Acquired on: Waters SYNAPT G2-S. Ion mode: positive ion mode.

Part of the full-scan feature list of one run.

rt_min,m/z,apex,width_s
10.78,346.312,1.9e2,6
10.78,687.193,1.4e2,18
10.78,101.060,1.4e2,15
10.78,374.340,1.3e2,25
10.78,459.191,1.2e2,9
10.80,125.071,1.2e2,22
10.83,335.342,1.8e2,25
10.85,170.128,2.1e2,18
10.85,127.058,1.2e2,16
10.87,255.136,2.5e2,9
10.87,388.393,1.2e2,15
10.90,834.235,3.8e2,32
10.90,687.200,1.7e2,24
10.92,611.183,1.7e2,20
10.92,752.230,1.2e2,7
10.94,194.119,2.0e2,9
10.94,258.277,1.4e2,9
10.95,194.115,2.9e2,8
10.97,832.241,3.8e2,8
10.97,335.338,2.5e2,20
10.97,487.504,2.0e2,36
10.97,199.179,1.7e2,20
10.99,217.104,1.7e2,16
10.99,573.191,1.2e2,13
11.00,268.299,2.1e2,25
11.00,182.190,1.6e2,26
11.02,486.504,4.0e2,11
11.02,685.196,3.1e2,14
11.02,165.113,1.7e2,19
11.05,284.133,2.4e2,8
11.05,136.932,1.8e2,23
11.05,256.080,1.6e2,24
11.05,305.127,1.5e2,9
11.05,204.032,1.4e2,14
11.05,133.063,1.4e2,14
11.07,198.075,2.3e2,14
11.08,326.378,2.0e2,12
11.08,129.103,1.5e2,35
11.08,340.900,1.2e2,16
11.10,285.336,3.5e2,9
11.10,164.091,2.4e2,12
11.12,711.211,1.5e2,11
11.14,208.167,2.8e2,8
11.14,258.278,1.6e2,4
11.15,250.038,1.9e2,12
11.15,196.876,1.7e2,6
11.15,279.132,1.5e2,7
11.15,362.882,1.4e2,14
11.17,761.216,2.2e2,35
11.17,101.060,1.7e2,40
11.17,487.157,1.6e2,10
11.19,388.392,1.5e2,9
11.20,212.091,3.9e2,22
11.20,180.102,1.5e2,11
11.20,128.070,1.2e2,8
11.22,752.234,1.7e2,16
11.22,242.101,1.7e2,20
11.22,324.928,1.5e2,15
11.22,659.229,1.3e2,7
11.24,158.950,3.2e2,32
11.24,182.081,2.0e2,6
11.26,486.500,3.7e2,10
11.27,832.240,4.5e2,12
11.29,124.087,4.5e2,19
11.29,686.194,3.1e2,24
11.29,149.023,2.3e2,17
11.29,237.152,1.9e2,32
11.29,230.140,1.7e2,7
11.32,240.231,3.5e2,10
11.32,459.474,2.8e2,31
11.32,832.228,1.9e2,10
11.32,180.903,1.4e2,17
11.34,459.195,2.6e2,37
11.34,130.087,2.2e2,49
11.35,514.540,2.7e2,9
11.35,268.299,2.1e2,9
11.37,171.149,2.6e2,34
11.37,182.191,2.1e2,11
11.39,169.134,2.0e2,18
11.41,751.238,1.9e2,13
11.41,115.328,1.3e2,8
11.42,388.391,1.9e2,7
11.44,253.153,3.3e2,38
11.44,226.180,1.8e2,8
11.44,255.105,1.5e2,40
11.46,258.278,1.5e2,20
11.46,780.245,1.5e2,21
11.46,172.097,1.4e2,7
11.46,209.127,1.3e2,8
11.47,611.180,1.7e2,23
11.49,834.247,2.4e2,7
11.51,170.080,2.4e2,17
11.51,280.095,2.2e2,19
11.51,199.181,1.8e2,25
11.51,687.202,1.6e2,20
11.53,115.762,2.1e2,6
11.53,268.299,1.9e2,11
11.56,182.861,1.9e2,11
11.56,115.747,1.8e2,9
11.59,684.203,4.7e2,10
11.59,115.290,3.1e2,9
11.61,170.128,2.7e2,15
11.61,835.236,1.3e2,8
11.62,115.710,3.3e2,10
11.62,401.117,2.8e2,15
11.62,348.325,2.8e2,25
11.62,362.370,2.4e2,9
11.62,354.283,2.3e2,17
11.62,164.090,2.3e2,9
11.62,196.877,2.1e2,14
11.64,240.232,3.3e2,12
11.64,182.987,2.8e2,18
11.64,115.819,2.2e2,8
11.64,182.083,2.2e2,13
11.64,487.151,1.8e2,5
11.64,204.032,1.8e2,25
11.69,256.119,2.8e2,30
11.69,115.731,2.7e2,8
11.73,118.087,2.8e2,18
11.74,255.133,4.3e2,23
11.74,115.264,2.9e2,12
11.74,117.896,2.3e2,16
11.76,115.750,3.3e2,9
11.76,194.154,2.6e2,34
11.78,182.691,2.9e2,23
11.78,348.324,2.9e2,17
11.79,833.232,3.6e2,7
11.79,115.454,2.8e2,6
11.79,115.571,2.3e2,8
11.81,115.683,3.9e2,14
11.81,182.231,3.8e2,15
11.81,115.346,3.1e2,9
11.81,182.740,2.4e2,8
11.83,212.237,3.9e2,20
11.86,115.714,4.1e2,14
11.86,514.533,4.1e2,16
11.86,710.202,2.4e2,34
11.87,115.957,3.6e2,8
11.89,182.832,3.1e2,9
11.89,385.145,2.7e2,28
11.93,149.025,4.4e2,16
11.93,182.301,3.6e2,10
11.94,182.571,4.5e2,16
11.94,182.053,3.4e2,18
11.96,115.466,3.2e2,6
11.96,185.551,2.5e2,8
11.98,115.555,3.0e2,16
11.99,182.274,3.8e2,9
11.99,182.847,3.6e2,9
11.99,115.598,3.6e2,4
12.01,610.182,2.8e2,15
12.01,182.924,2.5e2,10
12.03,182.811,4.1e2,17
12.03,186.022,4.0e2,33
12.03,285.334,3.6e2,7
12.03,115.977,3.1e2,7
12.05,182.908,4.2e2,5
12.05,118.428,3.1e2,7
12.05,813.783,2.4e2,7
12.06,182.865,4.5e2,8
12.06,182.016,4.3e2,10
12.06,117.864,3.9e2,11
12.08,118.479,4.0e2,7
12.10,116.340,3.7e2,21
12.10,182.364,3.3e2,8
12.13,182.976,4.6e2,9
12.13,182.600,4.5e2,16
12.13,182.259,4.5e2,10
12.13,182.266,4.4e2,11
12.14,182.775,4.7e2,12
12.16,115.581,4.7e2,17
12.16,186.277,4.0e2,9
12.16,186.021,3.7e2,5
12.18,117.933,4.1e2,11
12.18,118.289,4.1e2,11
12.18,116.351,3.6e2,14
12.18,116.397,2.7e2,11
12.19,182.341,4.1e2,14
12.21,182.408,3.8e2,9
12.25,115.943,4.4e2,36
12.26,115.484,4.3e2,17
12.26,115.525,4.0e2,16
12.26,117.836,3.9e2,14
12.26,117.903,3.7e2,9
12.28,120.558,3.7e2,5
12.28,306.305,3.0e2,11
12.30,182.314,3.8e2,9
12.30,116.283,3.7e2,8
12.30,118.250,3.5e2,18
12.31,116.364,3.7e2,11
12.31,114.245,3.4e2,7
12.31,114.207,3.3e2,8
12.31,183.004,3.3e2,9
12.31,119.201,3.1e2,13
12.33,182.267,4.7e2,11
12.33,118.404,4.6e2,15
12.33,184.059,4.6e2,10
12.33,180.431,3.7e2,11
12.33,115.996,3.4e2,9
12.33,116.263,2.4e2,15
